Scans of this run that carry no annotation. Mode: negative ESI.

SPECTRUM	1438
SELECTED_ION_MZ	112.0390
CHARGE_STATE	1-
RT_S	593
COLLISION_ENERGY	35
# m/z	Intensity
68.9942	100
94.9791	21
85.0283	8
95.1169	7
//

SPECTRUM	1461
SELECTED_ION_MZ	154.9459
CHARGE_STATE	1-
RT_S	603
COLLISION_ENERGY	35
# m/z	Intensity
154.9458	100
76.9681	1
136.9354	1
//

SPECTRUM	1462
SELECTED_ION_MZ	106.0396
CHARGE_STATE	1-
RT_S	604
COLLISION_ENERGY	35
# m/z	Intensity
106.0395	100
65.0130	22
64.0178	9
66.0080	1
79.0289	1
65.9971	1
//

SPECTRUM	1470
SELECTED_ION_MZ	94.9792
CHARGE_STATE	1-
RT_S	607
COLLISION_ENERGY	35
# m/z	Intensity
76.9685	100
94.9791	48
77.9681	1
//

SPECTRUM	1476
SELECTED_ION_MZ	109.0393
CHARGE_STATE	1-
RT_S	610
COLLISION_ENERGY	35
# m/z	Intensity
83.0122	100
68.0127	67
83.0486	66
96.0382	48
58.8903	43
//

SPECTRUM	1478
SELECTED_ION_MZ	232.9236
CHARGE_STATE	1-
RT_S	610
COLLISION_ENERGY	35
# m/z	Intensity
214.9125	100
232.9236	67
214.9332	2
196.9020	1
//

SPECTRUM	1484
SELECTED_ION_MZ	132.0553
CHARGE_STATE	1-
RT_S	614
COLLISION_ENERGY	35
# m/z	Intensity
115.9191	100
115.0021	52
71.0123	22
106.0395	11
65.0129	10
116.9197	8
91.0285	8
80.9636	6
107.0237	5
68.9943	5
//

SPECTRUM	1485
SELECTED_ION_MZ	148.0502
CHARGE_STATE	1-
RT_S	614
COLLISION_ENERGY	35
# m/z	Intensity
106.0396	100
121.0279	63
81.0439	37
108.0553	35
74.9643	35
125.1269	34
78.9576	33
106.9814	32
//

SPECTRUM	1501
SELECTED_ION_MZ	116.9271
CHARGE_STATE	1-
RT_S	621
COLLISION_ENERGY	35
# m/z	Intensity
116.9270	100
99.9243	23
73.0281	4
60.9915	1
90.0082	1
100.9248	1
//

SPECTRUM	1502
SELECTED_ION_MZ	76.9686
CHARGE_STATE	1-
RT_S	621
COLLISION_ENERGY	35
# m/z	Intensity
76.9685	100
59.9658	1
//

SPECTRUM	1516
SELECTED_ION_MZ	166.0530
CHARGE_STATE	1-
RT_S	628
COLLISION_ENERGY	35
# m/z	Intensity
166.0528	100
79.9558	38
80.9636	2
68.9942	1
//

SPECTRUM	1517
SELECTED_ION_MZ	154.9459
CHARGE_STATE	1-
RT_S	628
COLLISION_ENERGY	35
# m/z	Intensity
154.9459	100
76.9686	1
136.9352	1
//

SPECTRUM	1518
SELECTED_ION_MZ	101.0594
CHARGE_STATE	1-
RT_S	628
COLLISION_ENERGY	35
# m/z	Intensity
101.0592	100
56.9944	9
60.9916	5
71.0123	1
57.0329	1
72.8967	1
//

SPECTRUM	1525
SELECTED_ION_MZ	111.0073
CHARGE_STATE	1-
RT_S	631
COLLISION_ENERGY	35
# m/z	Intensity
68.9942	100
94.9790	20
85.0277	13
69.0240	13
68.0207	10
76.9687	9
86.0233	8
62.0106	6
//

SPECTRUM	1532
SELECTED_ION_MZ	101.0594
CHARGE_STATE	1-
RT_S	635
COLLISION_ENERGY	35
# m/z	Intensity
71.7341	100
59.0123	95
72.1495	89
59.2640	81
52.4169	77
//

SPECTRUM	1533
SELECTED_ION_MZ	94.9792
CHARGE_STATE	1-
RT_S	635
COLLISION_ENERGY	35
# m/z	Intensity
76.9685	100
94.9791	44
77.9681	1
//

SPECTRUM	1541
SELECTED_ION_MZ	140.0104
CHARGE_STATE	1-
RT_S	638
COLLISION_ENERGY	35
# m/z	Intensity
78.9576	100
140.0102	8
73.0280	6
122.9054	4
//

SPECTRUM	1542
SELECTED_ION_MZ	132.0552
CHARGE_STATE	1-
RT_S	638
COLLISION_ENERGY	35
# m/z	Intensity
115.9191	100
115.0020	29
91.0285	15
65.0129	15
71.0122	12
88.0104	12
106.0395	8
82.0394	6
116.9193	6
107.0229	6
//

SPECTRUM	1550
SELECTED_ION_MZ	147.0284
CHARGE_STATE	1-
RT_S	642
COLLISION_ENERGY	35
# m/z	Intensity
86.9683	100
121.0281	74
79.9556	72
108.0552	69
65.0130	46
//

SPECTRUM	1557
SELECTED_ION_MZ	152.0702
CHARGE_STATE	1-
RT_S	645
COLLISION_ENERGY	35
# m/z	Intensity
122.0357	100
79.9558	67
152.0696	60
136.9723	28
118.0424	26
82.9710	26
64.9484	23
//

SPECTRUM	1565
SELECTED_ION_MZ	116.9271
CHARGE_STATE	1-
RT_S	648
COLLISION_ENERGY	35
# m/z	Intensity
116.9270	100
99.9243	23
73.0281	2
100.9242	1
//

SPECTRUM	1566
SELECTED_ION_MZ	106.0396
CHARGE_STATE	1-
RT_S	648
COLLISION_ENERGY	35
# m/z	Intensity
106.0395	100
65.0131	21
64.0178	10
79.0288	1
100.0178	1
66.0083	1
53.9091	1
//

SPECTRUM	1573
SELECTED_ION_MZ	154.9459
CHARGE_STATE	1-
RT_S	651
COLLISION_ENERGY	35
# m/z	Intensity
154.9459	100
76.9685	1
136.9354	1
//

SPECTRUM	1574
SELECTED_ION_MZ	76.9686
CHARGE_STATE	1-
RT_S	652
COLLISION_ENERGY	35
# m/z	Intensity
76.9685	100
59.9657	1
//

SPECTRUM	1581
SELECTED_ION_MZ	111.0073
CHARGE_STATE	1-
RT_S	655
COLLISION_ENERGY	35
# m/z	Intensity
68.9943	100
85.0280	15
76.9684	11
69.0329	9
94.9789	7
91.1117	7
52.9238	6
71.0481	6
55.9563	5
//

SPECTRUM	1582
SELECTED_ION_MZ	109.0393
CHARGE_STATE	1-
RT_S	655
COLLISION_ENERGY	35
# m/z	Intensity
67.0174	100
83.0125	31
68.0127	20
76.0987	20
//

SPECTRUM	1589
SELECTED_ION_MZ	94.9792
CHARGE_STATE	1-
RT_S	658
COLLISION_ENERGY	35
# m/z	Intensity
76.9685	100
94.9791	46
//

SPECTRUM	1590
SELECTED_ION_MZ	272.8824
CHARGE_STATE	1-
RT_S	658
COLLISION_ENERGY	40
# m/z	Intensity
116.9270	100
254.8703	3
236.8608	2
99.9241	2
//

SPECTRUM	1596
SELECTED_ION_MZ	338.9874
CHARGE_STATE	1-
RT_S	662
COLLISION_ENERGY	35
# m/z	Intensity
96.9681	100
78.9575	40
241.0113	8
158.9243	8
176.9351	6
138.9787	5
150.9786	4
222.9999	2
168.9890	2
276.8771	1
//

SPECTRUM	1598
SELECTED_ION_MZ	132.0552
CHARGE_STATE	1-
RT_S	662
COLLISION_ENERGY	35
# m/z	Intensity
115.9192	100
115.0022	31
71.0123	15
65.0130	13
106.0395	11
91.0286	10
107.0236	8
65.9968	4
72.9915	4
107.0350	4
//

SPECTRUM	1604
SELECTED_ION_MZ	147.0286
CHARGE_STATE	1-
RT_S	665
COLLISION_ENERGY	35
# m/z	Intensity
147.0281	100
87.0074	78
129.0178	71
82.0397	45
106.0395	41
120.0552	41
85.0280	41
105.0443	37
116.1134	31
65.0130	27
//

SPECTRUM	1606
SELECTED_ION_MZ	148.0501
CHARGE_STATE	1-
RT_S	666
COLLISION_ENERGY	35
# m/z	Intensity
121.0276	100
106.0394	69
67.0288	52
108.9337	42
108.0550	41
111.8611	40
//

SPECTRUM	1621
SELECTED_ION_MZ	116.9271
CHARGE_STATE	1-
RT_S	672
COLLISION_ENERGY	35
# m/z	Intensity
116.9270	100
99.9243	22
73.0279	2
100.9242	1
//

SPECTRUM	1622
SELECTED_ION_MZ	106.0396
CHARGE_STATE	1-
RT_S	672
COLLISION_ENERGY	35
# m/z	Intensity
106.0395	100
65.0131	21
64.0179	8
62.9344	1
//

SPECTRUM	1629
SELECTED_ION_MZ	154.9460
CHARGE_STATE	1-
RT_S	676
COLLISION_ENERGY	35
# m/z	Intensity
154.9459	100
76.9686	1
//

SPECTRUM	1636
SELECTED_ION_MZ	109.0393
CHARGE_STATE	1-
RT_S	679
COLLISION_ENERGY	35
# m/z	Intensity
83.0125	100
67.0172	75
59.9152	67
67.0287	54
//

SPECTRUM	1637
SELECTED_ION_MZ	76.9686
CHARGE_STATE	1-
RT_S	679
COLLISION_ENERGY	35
# m/z	Intensity
76.9685	100
59.9658	1
//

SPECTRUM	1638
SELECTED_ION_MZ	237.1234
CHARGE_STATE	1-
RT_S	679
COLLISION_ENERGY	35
# m/z	Intensity
237.1235	100
193.1335	16
78.9574	5
218.9107	4
154.9180	2
65.0130	2
//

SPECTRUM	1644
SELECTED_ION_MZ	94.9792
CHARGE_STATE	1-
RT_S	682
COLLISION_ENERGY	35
# m/z	Intensity
76.9685	100
94.9791	42
//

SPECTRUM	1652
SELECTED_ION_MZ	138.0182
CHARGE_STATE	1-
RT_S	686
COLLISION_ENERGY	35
# m/z	Intensity
78.9575	100
73.0280	8
82.0395	5
91.9594	4
56.9944	4
//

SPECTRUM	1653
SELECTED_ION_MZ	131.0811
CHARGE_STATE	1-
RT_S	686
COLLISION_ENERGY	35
# m/z	Intensity
131.0810	100
91.0286	10
67.0286	7
89.0126	5
87.0435	3
65.0130	3
105.0442	3
88.0387	3
81.0441	2
85.0646	2
//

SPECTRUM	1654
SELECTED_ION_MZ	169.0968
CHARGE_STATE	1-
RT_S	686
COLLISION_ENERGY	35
# m/z	Intensity
169.0970	100
78.9576	15
125.0959	11
71.0122	6
62.0851	4
54.9514	3
//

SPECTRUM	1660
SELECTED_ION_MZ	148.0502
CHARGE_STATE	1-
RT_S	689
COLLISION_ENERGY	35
# m/z	Intensity
106.0396	100
121.0280	72
122.0344	44
67.0203	29
68.9848	28
//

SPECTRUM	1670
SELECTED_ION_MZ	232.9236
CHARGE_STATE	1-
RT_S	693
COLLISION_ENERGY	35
# m/z	Intensity
214.9123	100
232.9235	60
214.8906	1
//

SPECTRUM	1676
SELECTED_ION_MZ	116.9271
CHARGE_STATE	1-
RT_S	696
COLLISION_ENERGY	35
# m/z	Intensity
116.9269	100
99.9243	23
73.0280	3
60.9916	1
100.9244	1
//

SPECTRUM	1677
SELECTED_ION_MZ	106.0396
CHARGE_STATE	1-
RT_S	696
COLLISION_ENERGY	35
# m/z	Intensity
106.0395	100
65.0130	21
64.0179	9
//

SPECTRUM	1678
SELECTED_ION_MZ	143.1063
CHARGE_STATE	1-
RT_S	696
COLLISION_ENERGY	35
# m/z	Intensity
143.1062	100
99.9244	5
99.0800	4
99.0437	4
78.9988	3
125.0593	3
//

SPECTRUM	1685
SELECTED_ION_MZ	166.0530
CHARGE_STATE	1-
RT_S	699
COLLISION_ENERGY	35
# m/z	Intensity
166.0529	100
79.9558	40
80.9637	4
68.9942	2
//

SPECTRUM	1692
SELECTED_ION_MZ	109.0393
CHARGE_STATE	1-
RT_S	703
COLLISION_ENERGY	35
# m/z	Intensity
68.0125	100
83.0122	91
67.0174	71
81.0329	64
64.9747	52
64.9280	48
//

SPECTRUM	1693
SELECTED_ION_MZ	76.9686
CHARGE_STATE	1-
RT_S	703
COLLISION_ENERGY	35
# m/z	Intensity
76.9685	100
59.9659	1
//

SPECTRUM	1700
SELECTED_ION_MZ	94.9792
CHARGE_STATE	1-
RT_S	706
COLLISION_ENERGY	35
# m/z	Intensity
76.9685	100
94.9791	46
77.9681	1
//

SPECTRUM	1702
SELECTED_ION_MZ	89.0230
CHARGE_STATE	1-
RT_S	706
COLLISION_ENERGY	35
# m/z	Intensity
89.0229	100
71.0125	5
73.0094	4
74.8751	4
//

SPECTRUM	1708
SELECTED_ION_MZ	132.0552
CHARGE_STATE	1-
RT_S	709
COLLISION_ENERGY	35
# m/z	Intensity
115.9191	100
115.0023	19
91.0285	13
106.0394	12
65.0130	12
71.0123	9
116.9194	7
107.0236	7
92.0240	7
107.0344	5
//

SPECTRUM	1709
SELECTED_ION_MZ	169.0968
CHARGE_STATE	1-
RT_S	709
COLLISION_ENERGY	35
# m/z	Intensity
169.0970	100
125.0956	12
71.0123	10
97.0643	4
68.0128	4
142.0385	3
143.9582	3
75.0548	3
//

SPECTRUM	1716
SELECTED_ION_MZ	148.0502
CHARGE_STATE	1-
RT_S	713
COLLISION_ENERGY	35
# m/z	Intensity
121.0281	100
106.0396	97
108.0549	54
82.0401	37
//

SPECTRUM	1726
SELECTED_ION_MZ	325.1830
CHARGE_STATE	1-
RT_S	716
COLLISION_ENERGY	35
# m/z	Intensity
325.1830	100
183.0106	5
265.1970	3
275.0179	2
83.8905	2
122.8977	2
143.8834	2
//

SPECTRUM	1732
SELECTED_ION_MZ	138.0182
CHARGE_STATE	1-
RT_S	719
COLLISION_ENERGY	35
# m/z	Intensity
78.9575	100
73.0279	13
56.9943	9
96.9584	5
67.0750	4
//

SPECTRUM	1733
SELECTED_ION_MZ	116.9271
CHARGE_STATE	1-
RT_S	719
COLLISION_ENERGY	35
# m/z	Intensity
116.9270	100
99.9243	23
73.0280	2
100.9245	1
//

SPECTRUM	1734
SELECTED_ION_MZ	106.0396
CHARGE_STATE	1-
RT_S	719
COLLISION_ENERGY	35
# m/z	Intensity
106.0395	100
65.0130	20
64.0178	9
79.0288	1
65.9969	1
80.9551	1
63.9545	1
//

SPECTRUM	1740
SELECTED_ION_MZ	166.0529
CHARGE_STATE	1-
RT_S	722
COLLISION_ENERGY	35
# m/z	Intensity
166.0529	100
79.9558	38
80.9637	3
68.9943	2
//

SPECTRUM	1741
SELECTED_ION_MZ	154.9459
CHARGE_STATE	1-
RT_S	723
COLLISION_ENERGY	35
# m/z	Intensity
154.9460	100
76.9683	1
136.9359	1
//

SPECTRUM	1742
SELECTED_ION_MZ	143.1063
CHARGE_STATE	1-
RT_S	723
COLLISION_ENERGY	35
# m/z	Intensity
143.1061	100
99.9242	6
99.0437	5
99.0792	3
78.9986	3
56.0704	2
//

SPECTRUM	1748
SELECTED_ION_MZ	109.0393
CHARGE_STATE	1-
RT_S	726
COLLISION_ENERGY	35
# m/z	Intensity
68.0127	100
83.0123	79
83.0486	40
67.0175	33
//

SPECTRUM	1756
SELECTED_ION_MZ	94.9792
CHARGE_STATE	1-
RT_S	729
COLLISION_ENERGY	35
# m/z	Intensity
76.9685	100
94.9791	43
//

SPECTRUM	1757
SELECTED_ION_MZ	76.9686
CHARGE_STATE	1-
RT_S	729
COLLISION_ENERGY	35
# m/z	Intensity
76.9685	100
59.9658	1
//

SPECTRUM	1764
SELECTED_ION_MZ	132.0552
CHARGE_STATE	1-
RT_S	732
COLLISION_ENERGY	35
# m/z	Intensity
115.9191	100
115.0020	18
106.0395	16
91.0285	12
71.0123	11
65.0130	10
80.9638	9
116.9194	6
107.0229	6
67.0287	4
//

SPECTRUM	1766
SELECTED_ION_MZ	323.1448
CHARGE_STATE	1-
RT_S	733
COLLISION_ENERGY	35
# m/z	Intensity
89.0229	100
143.0810	95
101.0229	74
71.0123	48
323.1444	41
59.0124	39
119.0334	34
113.0228	18
296.9046	7
72.9915	6
//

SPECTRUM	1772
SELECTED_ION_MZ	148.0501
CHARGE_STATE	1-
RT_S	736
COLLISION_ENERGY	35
# m/z	Intensity
106.0395	100
121.0277	61
81.0436	49
84.0285	38
//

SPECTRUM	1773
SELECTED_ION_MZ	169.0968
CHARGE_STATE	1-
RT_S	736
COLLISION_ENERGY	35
# m/z	Intensity
169.0969	100
125.0960	8
71.0121	6
119.0890	4
98.0468	3
//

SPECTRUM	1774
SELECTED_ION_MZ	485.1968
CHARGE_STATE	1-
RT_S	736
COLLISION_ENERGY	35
# m/z	Intensity
221.0656	100
101.0229	45
485.1988	40
143.0810	32
89.0230	25
71.0123	22
113.0229	22
119.0334	21
131.0337	11
179.0543	9
//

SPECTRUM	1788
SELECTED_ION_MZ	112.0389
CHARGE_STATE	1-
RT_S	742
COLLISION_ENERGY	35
# m/z	Intensity
68.9942	100
94.9791	18
76.9685	11
87.2729	7
77.3532	6
64.8309	5
71.4714	5
75.3277	5
50.2113	5
53.5320	5
//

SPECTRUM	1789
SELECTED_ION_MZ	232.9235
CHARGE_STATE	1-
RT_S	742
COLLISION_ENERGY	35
# m/z	Intensity
214.9122	100
232.9233	64
76.9688	1
//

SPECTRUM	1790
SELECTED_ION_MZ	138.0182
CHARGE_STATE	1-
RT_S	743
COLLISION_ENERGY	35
# m/z	Intensity
78.9575	100
73.0279	16
113.9331	9
56.9942	9
122.9670	7
83.0237	7
79.1126	7
97.0554	6
104.9505	6
//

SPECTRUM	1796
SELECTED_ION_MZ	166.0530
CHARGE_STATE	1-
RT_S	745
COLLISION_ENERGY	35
# m/z	Intensity
166.0528	100
79.9558	39
80.9636	3
68.9942	1
//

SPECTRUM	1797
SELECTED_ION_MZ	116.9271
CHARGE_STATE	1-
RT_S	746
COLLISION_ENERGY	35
# m/z	Intensity
116.9270	100
99.9243	23
73.0280	2
100.9243	1
60.9916	1
//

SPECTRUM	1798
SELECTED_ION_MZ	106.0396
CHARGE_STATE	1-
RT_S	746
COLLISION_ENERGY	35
# m/z	Intensity
106.0395	100
65.0130	21
64.0177	8
79.0285	1
65.0928	1
//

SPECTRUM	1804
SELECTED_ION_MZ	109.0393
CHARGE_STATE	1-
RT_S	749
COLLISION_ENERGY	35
# m/z	Intensity
68.0127	100
67.0174	66
58.8695	47
//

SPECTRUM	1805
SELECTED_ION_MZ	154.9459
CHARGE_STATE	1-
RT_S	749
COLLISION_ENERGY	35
# m/z	Intensity
154.9460	100
76.9686	1
136.9355	1
//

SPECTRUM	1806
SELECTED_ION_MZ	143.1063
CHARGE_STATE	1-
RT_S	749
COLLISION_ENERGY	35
# m/z	Intensity
143.1062	100
99.9242	6
99.0435	5
78.9986	4
83.0483	3
59.0124	3
125.0595	3
90.9766	2
67.9100	2
//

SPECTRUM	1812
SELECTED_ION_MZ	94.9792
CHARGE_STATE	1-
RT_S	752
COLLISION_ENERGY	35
# m/z	Intensity
76.9685	100
94.9791	42
77.9680	1
//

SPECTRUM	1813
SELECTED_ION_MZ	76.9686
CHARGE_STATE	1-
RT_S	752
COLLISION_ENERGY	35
# m/z	Intensity
76.9685	100
59.9658	1
//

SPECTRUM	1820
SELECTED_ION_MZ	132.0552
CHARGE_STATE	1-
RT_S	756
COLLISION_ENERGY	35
# m/z	Intensity
115.9191	100
115.0021	25
65.0130	15
106.0396	12
91.0286	11
71.0124	10
107.0238	8
92.0129	5
80.9638	5
116.9193	5
//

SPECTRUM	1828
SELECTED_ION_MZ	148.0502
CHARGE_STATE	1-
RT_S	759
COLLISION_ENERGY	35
# m/z	Intensity
106.0393	100
108.0551	91
121.0277	65
107.0338	47
65.0130	45
81.0444	45
//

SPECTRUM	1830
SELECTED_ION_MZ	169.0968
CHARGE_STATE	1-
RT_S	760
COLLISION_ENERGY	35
# m/z	Intensity
169.0968	100
125.0957	12
71.0123	9
//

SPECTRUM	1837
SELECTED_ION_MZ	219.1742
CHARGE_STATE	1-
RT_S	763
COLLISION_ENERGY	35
# m/z	Intensity
219.1742	100
206.0761	1
//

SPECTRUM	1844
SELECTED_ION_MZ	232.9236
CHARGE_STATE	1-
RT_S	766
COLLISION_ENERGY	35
# m/z	Intensity
214.9119	100
232.9233	62
196.9020	1
//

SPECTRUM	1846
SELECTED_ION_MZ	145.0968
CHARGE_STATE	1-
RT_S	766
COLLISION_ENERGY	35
# m/z	Intensity
145.0966	100
118.0396	4
101.0594	2
56.9943	1
83.0485	1
//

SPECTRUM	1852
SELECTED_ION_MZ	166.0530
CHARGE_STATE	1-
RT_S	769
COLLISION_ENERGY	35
# m/z	Intensity
166.0529	100
79.9558	38
80.9637	3
68.9943	1
//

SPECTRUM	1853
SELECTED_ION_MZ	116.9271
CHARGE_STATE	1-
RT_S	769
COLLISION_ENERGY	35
# m/z	Intensity
116.9269	100
99.9243	23
73.0280	3
100.9244	1
60.9916	1
//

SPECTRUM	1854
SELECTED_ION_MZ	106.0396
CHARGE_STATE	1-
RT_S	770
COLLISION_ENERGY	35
# m/z	Intensity
106.0395	100
65.0130	22
64.0177	9
79.0285	1
65.9969	1
//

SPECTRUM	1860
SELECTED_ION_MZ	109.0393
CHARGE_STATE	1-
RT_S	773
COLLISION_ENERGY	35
# m/z	Intensity
68.0125	100
67.0169	51
75.0591	44
53.9693	37
//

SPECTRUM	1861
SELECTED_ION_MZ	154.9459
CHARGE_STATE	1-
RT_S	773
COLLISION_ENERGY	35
# m/z	Intensity
154.9460	100
76.9686	1
136.9351	1
//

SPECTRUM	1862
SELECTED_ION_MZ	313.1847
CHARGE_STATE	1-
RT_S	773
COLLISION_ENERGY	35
# m/z	Intensity
145.0966	100
//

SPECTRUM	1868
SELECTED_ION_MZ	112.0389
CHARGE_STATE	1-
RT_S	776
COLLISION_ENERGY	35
# m/z	Intensity
68.9942	100
94.9790	25
76.9684	17
71.0234	8
69.0328	8
73.8975	7
//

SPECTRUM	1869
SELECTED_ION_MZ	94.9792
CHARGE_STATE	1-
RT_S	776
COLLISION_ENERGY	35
# m/z	Intensity
76.9685	100
94.9791	42
//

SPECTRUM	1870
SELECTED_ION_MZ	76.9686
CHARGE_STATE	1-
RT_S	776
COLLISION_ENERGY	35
# m/z	Intensity
76.9685	100
59.9658	1
//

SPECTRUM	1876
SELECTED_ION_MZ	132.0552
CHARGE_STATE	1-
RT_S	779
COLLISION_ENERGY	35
# m/z	Intensity
115.9190	100
115.0020	20
91.0286	17
106.0396	12
65.0130	10
71.0124	8
92.0321	7
92.0241	7
107.0351	7
80.9638	6
//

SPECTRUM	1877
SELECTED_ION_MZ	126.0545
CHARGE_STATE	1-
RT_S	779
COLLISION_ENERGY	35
# m/z	Intensity
68.9942	100
58.9924	99
79.9558	37
80.9196	20
86.0232	20
54.0383	14
//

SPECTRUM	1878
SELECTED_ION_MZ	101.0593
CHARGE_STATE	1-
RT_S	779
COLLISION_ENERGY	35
# m/z	Intensity
59.0123	100
62.3944	66
79.6432	62
//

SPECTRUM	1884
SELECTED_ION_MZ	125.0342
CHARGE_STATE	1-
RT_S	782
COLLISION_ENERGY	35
# m/z	Intensity
125.0343	100
67.0286	21
79.9560	19
94.9789	17
115.9953	17
56.9897	15
54.0074	11
//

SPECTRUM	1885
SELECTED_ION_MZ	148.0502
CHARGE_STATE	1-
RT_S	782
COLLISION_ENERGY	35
# m/z	Intensity
106.0391	100
121.0280	62
109.0390	54
125.8119	47
76.4933	44
58.7664	43
53.4378	43
77.3917	43
68.1863	43
81.5669	43
//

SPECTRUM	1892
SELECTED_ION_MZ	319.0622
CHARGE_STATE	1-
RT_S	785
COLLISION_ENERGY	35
# m/z	Intensity
145.0966	100
154.9459	22
172.9563	18
285.2921	1
134.1566	1
72.9818	1
109.9664	1
50.9898	1
//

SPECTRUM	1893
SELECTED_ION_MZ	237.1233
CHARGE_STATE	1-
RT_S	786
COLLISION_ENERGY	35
# m/z	Intensity
237.1235	100
193.1330	17
117.1270	1
127.0396	1
75.9264	1
193.8377	1
64.0441	1
//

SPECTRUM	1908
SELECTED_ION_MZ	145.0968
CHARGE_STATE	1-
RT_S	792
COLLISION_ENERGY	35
# m/z	Intensity
145.0967	100
118.0396	2
99.0913	1
//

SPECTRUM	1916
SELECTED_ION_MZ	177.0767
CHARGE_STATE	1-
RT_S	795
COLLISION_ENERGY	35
# m/z	Intensity
122.9663	100
156.9204	85
56.9944	74
161.0448	69
121.0271	50
121.0752	49
//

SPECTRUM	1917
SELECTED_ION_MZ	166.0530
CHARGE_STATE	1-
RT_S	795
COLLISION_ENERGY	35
# m/z	Intensity
166.0528	100
79.9558	38
80.9637	3
68.9943	1
//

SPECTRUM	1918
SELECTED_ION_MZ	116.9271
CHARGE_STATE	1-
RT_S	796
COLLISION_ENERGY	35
# m/z	Intensity
116.9270	100
99.9243	22
73.0280	4
100.9246	1
90.0082	1
60.9916	1
94.9917	1
//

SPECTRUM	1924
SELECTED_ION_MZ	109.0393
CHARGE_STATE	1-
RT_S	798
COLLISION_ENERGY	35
# m/z	Intensity
68.0127	100
69.0991	63
83.0124	54
80.0265	47
59.9422	47
//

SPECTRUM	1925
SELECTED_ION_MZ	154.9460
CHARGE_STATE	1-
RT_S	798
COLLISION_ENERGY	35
# m/z	Intensity
154.9459	100
76.9681	1
136.9353	1
//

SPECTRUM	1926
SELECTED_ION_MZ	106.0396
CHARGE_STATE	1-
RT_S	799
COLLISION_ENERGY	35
# m/z	Intensity
106.0395	100
65.0130	22
64.0178	9
79.0284	1
65.9970	1
//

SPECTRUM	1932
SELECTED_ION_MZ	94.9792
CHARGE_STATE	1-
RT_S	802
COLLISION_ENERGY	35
# m/z	Intensity
76.9685	100
94.9791	41
//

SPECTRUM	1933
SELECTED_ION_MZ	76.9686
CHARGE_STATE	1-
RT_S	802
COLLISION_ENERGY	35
# m/z	Intensity
76.9685	100
59.9658	1
58.9705	1
//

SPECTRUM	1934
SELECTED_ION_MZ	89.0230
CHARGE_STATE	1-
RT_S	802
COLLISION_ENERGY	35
# m/z	Intensity
89.0229	100
71.0123	6
58.9566	4
59.0124	4
//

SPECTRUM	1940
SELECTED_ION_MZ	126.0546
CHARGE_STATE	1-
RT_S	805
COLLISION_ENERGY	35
# m/z	Intensity
58.9924	100
68.9941	67
85.0281	20
82.0282	18
79.9557	16
72.9533	14
//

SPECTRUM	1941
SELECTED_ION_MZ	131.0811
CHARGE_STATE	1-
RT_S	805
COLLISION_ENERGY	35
# m/z	Intensity
131.0810	100
91.0287	7
67.0287	5
89.0127	5
87.0435	4
65.0129	3
105.0441	2
81.0442	2
113.0229	1
90.0083	1
//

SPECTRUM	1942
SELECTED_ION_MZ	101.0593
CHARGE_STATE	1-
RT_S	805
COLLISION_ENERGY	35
# m/z	Intensity
101.0592	100
56.9943	7
60.9916	4
73.0281	1
73.0387	1
55.8970	1
//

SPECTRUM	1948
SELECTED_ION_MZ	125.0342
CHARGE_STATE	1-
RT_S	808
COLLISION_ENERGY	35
# m/z	Intensity
125.0343	100
65.9970	34
68.0122	22
93.8576	20
69.8927	20
//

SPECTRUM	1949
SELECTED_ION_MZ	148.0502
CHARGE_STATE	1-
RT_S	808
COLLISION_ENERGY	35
# m/z	Intensity
106.0395	100
108.0549	90
81.0441	69
122.0353	67
107.0238	63
79.9562	60
121.0854	50
//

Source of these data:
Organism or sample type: Mus musculus
MS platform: Thermo Q Exactive Orbitrap
Method: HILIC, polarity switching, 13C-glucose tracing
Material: placenta
Genotype: Akita (diabetic dam)
Run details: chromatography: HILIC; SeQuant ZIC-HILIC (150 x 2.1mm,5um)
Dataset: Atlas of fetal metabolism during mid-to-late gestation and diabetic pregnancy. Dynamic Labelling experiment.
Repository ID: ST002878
